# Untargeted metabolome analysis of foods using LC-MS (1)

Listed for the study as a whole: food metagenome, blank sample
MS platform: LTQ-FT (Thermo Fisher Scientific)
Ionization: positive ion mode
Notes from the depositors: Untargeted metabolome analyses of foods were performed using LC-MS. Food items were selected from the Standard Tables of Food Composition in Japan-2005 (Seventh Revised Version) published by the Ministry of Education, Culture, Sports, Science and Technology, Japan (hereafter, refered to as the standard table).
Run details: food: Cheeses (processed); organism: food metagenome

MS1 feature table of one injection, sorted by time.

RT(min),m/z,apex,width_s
22.75,379.705,2.6e5,15
22.80,389.202,9.5e5,19
22.87,417.245,7.9e5,16
23.41,417.197,2.5e5,20
23.61,526.771,3.1e5,11
23.76,342.787,2.4e5,6
23.81,428.734,8.3e5,12
23.81,855.458,4.9e5,12
23.81,642.346,4.3e5,10
23.81,468.748,2.4e5,10
23.81,342.988,2.4e5,10
23.81,428.984,2.3e5,12
23.88,338.169,1.1e6,12
23.88,675.330,9.6e5,12
24.41,474.255,1.3e6,94
24.44,504.230,2.3e5,17
24.52,593.223,3.2e5,16
24.60,390.187,3.7e5,14
24.63,616.252,2.7e5,11
24.63,613.654,2.2e5,13
24.66,460.493,2.3e5,11
24.71,464.180,2.8e5,17
24.80,920.518,7.2e5,11
25.08,401.286,8.8e5,15
25.24,430.247,1.1e6,14
25.49,588.297,9.5e5,17
25.52,308.692,2.8e5,14
25.55,734.319,3.7e5,119
25.86,306.174,7.5e5,14
25.86,916.509,4.2e5,13
26.05,390.187,2.4e5,17
26.18,392.181,2.8e5,25
26.34,166.086,3.2e5,35
26.37,166.086,4.2e5,30
26.39,504.229,6.6e5,25
26.53,713.418,2.3e5,24
26.55,357.213,6.5e5,33
26.58,515.245,2.3e5,22
26.60,450.270,5.4e5,21
27.22,458.242,3.3e5,15
27.25,360.212,1.1e6,21
27.38,219.134,3.2e5,31
27.54,647.335,4.7e5,85
27.54,713.418,2.6e5,14
27.57,357.213,3.6e5,16
27.91,332.705,2.6e5,15
28.15,309.166,2.5e5,13
28.27,290.160,9.5e5,15
28.27,579.313,8.1e5,15
28.45,519.229,1.0e6,16
28.45,261.144,6.1e5,17
28.45,474.255,5.1e5,16
28.50,279.134,6.2e5,13
28.53,261.144,5.6e5,26
28.56,399.433,6.8e5,15
28.56,544.755,2.4e5,12
28.62,399.232,1.3e6,15
28.62,399.032,1.2e6,17
28.62,499.290,8.3e5,15
28.73,281.149,2.3e5,20
29.01,376.533,2.3e5,11
29.04,261.144,2.2e5,14
29.07,633.272,1.4e6,15
29.09,300.661,2.7e5,6
29.12,609.275,1.0e6,9
29.14,599.814,9.4e5,10
29.14,300.411,6.6e5,14
29.14,300.662,4.1e5,9
29.17,458.758,2.6e5,10
29.29,444.245,2.7e5,15
29.31,352.208,5.4e5,11
29.31,703.410,2.7e5,11
29.36,603.298,3.1e5,34
29.39,559.309,4.4e5,8
29.39,559.560,3.8e5,10
29.39,543.277,2.8e5,50
29.42,442.217,3.4e5,7
29.42,545.293,2.5e5,13
29.47,947.506,1.2e6,14
29.53,784.118,1.3e6,11
29.53,376.625,1.2e6,11
29.53,1175.674,8.0e5,10
29.53,784.108,7.1e5,14
29.53,626.348,6.5e5,14
29.53,474.246,4.5e5,18
29.53,549.647,3.8e5,10
29.53,843.093,2.8e5,21
29.53,690.509,2.8e5,7
29.53,962.240,2.7e5,20
29.53,941.868,2.6e5,10
29.53,613.789,2.5e5,8
29.53,964.821,2.5e5,20
29.53,614.738,2.4e5,20
29.53,517.715,2.4e5,20
29.53,959.672,2.3e5,20
29.53,561.193,2.2e5,24
29.56,376.825,4.2e5,11
29.56,470.018,3.2e5,13
29.56,562.950,2.9e5,21
29.59,376.220,6.4e5,5
29.59,261.143,2.8e5,10
29.59,690.529,2.4e5,22
29.59,613.799,2.3e5,15
29.61,261.144,7.6e5,9
29.64,634.323,1.3e6,12
29.64,317.665,1.2e6,12
29.64,301.677,3.9e5,9
29.64,318.166,3.4e5,8
29.64,690.518,2.4e5,24
29.66,301.679,1.4e6,13
29.68,376.624,4.9e5,8
29.68,547.309,2.7e5,13
29.70,763.365,1.3e6,10
29.72,580.331,3.3e5,13
29.75,869.492,2.8e5,15
29.75,435.249,2.6e5,11
29.75,428.250,2.3e5,13
29.77,717.341,1.1e6,12
29.77,496.251,3.6e5,9
29.80,579.997,3.4e5,13
29.80,775.384,3.1e5,11
29.85,521.282,6.7e5,16
29.88,535.293,5.8e5,11
29.88,443.558,5.2e5,13
29.88,664.833,5.0e5,13
29.88,332.687,3.9e5,10
29.88,664.366,2.4e5,11
29.96,400.198,5.7e5,21
29.99,402.234,6.1e5,12
29.99,754.289,2.3e5,12
30.03,656.325,2.8e5,49
30.03,635.324,2.2e5,13
30.13,261.144,5.5e5,7
30.15,648.302,7.4e5,12
30.20,489.230,1.1e6,15
30.23,446.707,8.4e5,10
30.30,763.364,1.0e6,10
30.37,414.234,1.3e6,15
30.37,802.445,2.7e5,12
30.37,401.726,2.6e5,12
30.42,369.199,5.9e5,11
30.42,743.339,2.3e5,13
30.45,368.948,6.5e5,12
30.45,491.595,5.1e5,11
30.45,659.335,3.6e5,13
30.50,502.282,4.1e5,11
30.50,502.533,3.8e5,13
30.70,448.771,4.5e5,10
30.70,299.516,3.4e5,9
30.75,480.707,3.0e5,11
30.81,535.944,4.3e5,8
30.83,535.275,1.3e6,11
30.83,401.959,1.3e6,12
30.83,802.410,3.4e5,12
30.83,389.203,3.3e5,16
30.88,451.266,9.1e5,12
30.91,406.989,1.5e6,11
30.91,812.469,1.1e6,11
30.91,457.750,2.5e5,9
30.94,489.255,9.4e5,33
30.99,322.690,6.3e5,31
31.01,542.292,1.2e6,10
31.01,542.042,1.2e6,12
31.01,366.200,8.9e5,10
31.01,731.393,6.3e5,10
31.01,722.386,6.2e5,13
31.01,379.711,5.3e5,36
31.01,644.372,4.2e5,35
31.01,542.794,2.7e5,10
31.06,615.280,1.1e6,13
31.15,545.228,7.8e5,10
31.15,1089.450,2.8e5,10
31.15,386.719,2.8e5,11
31.20,229.155,3.2e5,13
31.22,758.415,3.3e5,35
31.27,534.957,8.1e5,10
31.27,719.364,4.5e5,9
31.27,401.469,4.3e5,10
31.27,229.155,3.5e5,15
31.27,561.962,3.3e5,10
31.27,401.720,2.9e5,10
31.27,421.724,2.3e5,9
31.29,258.168,1.3e6,7
31.29,479.912,6.5e5,9
31.37,532.293,3.8e5,9
31.37,355.197,2.4e5,10
31.44,486.246,2.9e5,10
31.46,392.665,8.4e5,10
31.46,324.500,3.9e5,10
31.46,636.323,2.8e5,10
31.49,805.444,5.2e5,12
31.49,753.389,4.5e5,10
31.49,779.367,3.0e5,16
31.51,537.298,1.4e6,10
31.51,382.197,2.7e5,15
31.56,568.640,2.4e5,9
31.61,481.756,1.5e6,10
31.63,656.324,1.4e6,21
31.63,962.507,2.6e5,11
31.66,459.245,3.2e5,13
31.71,395.540,1.1e6,10
31.71,1184.608,2.2e5,9
31.78,672.820,4.6e5,13
31.83,451.732,1.0e6,9
31.83,546.277,8.2e5,21
31.83,902.459,4.5e5,9
31.85,669.286,7.1e5,11
31.94,509.255,4.3e5,9
31.96,411.026,2.8e5,8
31.99,493.269,5.2e5,9
31.99,376.171,4.2e5,14
31.99,545.767,3.7e5,18
32.01,478.253,2.3e5,9
32.04,497.272,1.1e6,12
32.04,436.898,5.4e5,9
32.04,654.843,3.4e5,9
32.06,411.260,4.4e5,31
32.06,588.290,2.5e5,10
32.09,268.657,4.3e5,7
32.11,568.787,6.5e5,10
32.11,379.527,4.6e5,10
32.13,536.308,2.6e5,11
32.16,544.774,2.8e5,18
32.20,602.315,3.4e5,19
32.23,779.367,1.4e6,10
32.23,531.249,1.4e6,17
32.25,1061.493,1.1e6,17
32.25,392.867,4.3e5,9
32.25,960.490,4.0e5,15
32.25,411.026,3.4e5,10
32.25,588.797,2.8e5,12
32.25,776.417,2.3e5,14
32.28,1026.055,9.7e5,12
32.28,411.227,4.8e5,13
32.28,514.283,4.3e5,12
32.28,770.334,2.6e5,12
32.28,528.778,2.4e5,10
32.30,582.830,4.1e5,19
32.33,312.192,9.3e5,9
32.33,623.376,7.1e5,10
32.35,1162.646,2.3e5,14
32.40,424.207,3.5e5,7
32.42,458.740,2.5e5,8
32.42,613.812,2.5e5,16
32.42,690.542,2.4e5,8
32.44,580.309,3.4e5,11
32.46,690.534,2.5e5,23
32.46,531.751,2.3e5,10
32.49,424.208,4.3e5,10
32.51,505.214,3.5e5,19
32.51,470.666,2.5e5,6
32.54,671.388,2.3e5,12
32.57,783.104,8.9e5,14
32.57,588.332,6.5e5,12
32.57,267.134,5.8e5,9
32.57,470.266,3.6e5,15
32.57,470.667,3.6e5,12
32.57,426.722,2.5e5,11
32.59,470.466,5.1e5,12
32.59,231.170,3.2e5,21
32.59,560.293,2.3e5,11
32.62,631.846,5.5e5,14
32.62,421.566,3.5e5,12
32.67,499.284,7.7e5,12
32.69,748.423,3.8e5,13
32.72,447.707,3.6e5,9
32.74,442.735,4.8e5,9
32.74,295.492,3.1e5,7
32.79,496.288,4.3e5,11
32.81,231.170,5.5e5,15
32.84,866.979,9.9e5,9
32.84,602.315,7.1e5,14
32.84,1162.649,6.7e5,9
32.84,581.810,4.5e5,9
32.84,618.317,3.4e5,15
32.87,544.774,5.6e5,11
32.87,1141.612,5.0e5,9
32.87,459.233,2.5e5,17
32.90,545.767,5.1e5,11
32.92,471.246,9.6e5,9
32.92,941.485,4.9e5,9
32.94,594.865,2.4e5,11
32.97,748.423,1.3e6,10
32.97,503.264,4.2e5,9
32.99,396.244,1.2e6,12
33.02,603.314,6.3e5,13
33.04,414.224,4.3e5,10
33.09,991.903,3.5e5,16
33.11,491.896,2.3e5,11
33.14,606.262,8.0e5,16
33.14,737.341,5.9e5,11
33.14,655.127,2.2e5,13
33.16,505.214,5.0e5,16
33.18,232.173,4.2e5,14
33.20,681.333,3.1e5,11
33.23,613.791,2.7e5,12
33.25,1134.102,5.0e5,8
33.25,756.906,4.0e5,8
33.25,843.093,3.7e5,18
33.25,562.950,3.6e5,18
33.25,378.696,3.3e5,16
33.25,962.240,3.2e5,20
33.25,964.821,3.2e5,18
33.25,613.781,3.1e5,16
33.25,614.738,3.0e5,18
33.25,690.504,3.0e5,13
33.25,517.715,2.6e5,20
33.25,750.201,2.6e5,17
33.25,561.193,2.5e5,20
33.25,612.643,2.4e5,18
33.25,563.832,2.4e5,18
33.28,252.806,9.2e5,13
33.28,266.482,6.2e5,13
33.28,379.201,3.2e5,14
33.28,266.480,2.8e5,11
33.28,959.672,2.8e5,18
33.28,756.357,2.6e5,13
33.28,967.416,2.4e5,20
33.31,928.937,5.0e5,13
33.31,378.699,4.0e5,11
33.31,613.765,2.8e5,7
33.34,618.317,6.5e5,11
33.34,619.627,2.8e5,16
33.37,1186.719,5.4e5,10
33.37,396.575,2.5e5,13
33.44,737.340,1.0e6,9
33.47,617.314,6.7e5,12
33.47,491.896,4.8e5,12
33.51,483.225,9.3e5,10
33.54,917.458,4.8e5,10
33.56,459.232,1.1e6,10
33.56,607.285,6.8e5,13
33.56,549.238,4.8e5,10
33.64,742.826,3.1e5,11
33.67,459.748,2.7e5,10
33.67,343.197,2.6e5,7
33.67,369.190,2.4e5,12
33.67,554.298,2.3e5,10
33.69,801.381,4.6e5,23
33.69,542.292,2.4e5,10
33.71,677.335,3.7e5,11
33.71,277.652,3.0e5,9
33.71,973.412,2.7e5,22
33.74,524.543,3.0e5,11
33.79,547.748,4.5e5,14
33.82,438.271,1.1e6,10
33.82,584.757,3.3e5,23
33.87,366.875,7.2e5,12
33.87,991.903,6.0e5,12
33.87,444.236,5.2e5,11
33.87,549.810,3.8e5,11
33.92,275.671,5.8e5,14
33.94,292.692,1.1e6,9
33.94,780.498,5.7e5,12
33.94,390.752,4.7e5,12
33.97,565.018,3.4e5,10
33.99,614.792,5.5e5,9
33.99,614.541,3.8e5,10
33.99,564.768,3.3e5,10
34.02,446.919,4.3e5,9
34.02,402.229,3.2e5,9
34.04,1101.470,5.1e5,12
34.04,551.239,2.9e5,11
34.12,778.400,3.6e5,10
34.12,473.578,3.2e5,10
34.12,674.351,2.4e5,12
34.12,709.864,2.3e5,12
34.17,1112.521,3.6e5,10
34.17,333.856,2.7e5,9
34.17,974.469,2.6e5,12
34.19,914.447,4.9e5,10
34.19,973.412,3.3e5,13
34.19,500.280,3.1e5,15
34.24,584.757,6.2e5,11
34.26,446.585,1.1e6,9
34.26,669.374,5.1e5,9
34.29,777.899,8.3e5,9
34.29,619.381,7.9e5,11
34.29,462.060,4.2e5,6
34.29,310.194,3.4e5,6
34.31,518.935,9.0e5,8
34.31,461.860,8.3e5,9
34.31,461.659,7.3e5,8
34.34,1152.638,5.0e5,11
34.34,690.505,3.8e5,14
34.34,613.782,3.7e5,9
34.34,473.771,2.7e5,6
34.34,789.142,2.5e5,16
34.34,577.058,2.5e5,8
34.34,552.407,2.4e5,15
34.37,392.182,8.0e5,50
34.37,475.737,4.8e5,9
34.39,580.303,4.8e5,13
34.39,541.814,4.3e5,9
34.39,552.428,3.0e5,8
34.42,383.552,6.6e5,10
34.42,690.519,5.6e5,12
34.42,613.797,5.4e5,10
34.42,575.828,4.6e5,14
34.42,789.161,3.9e5,13
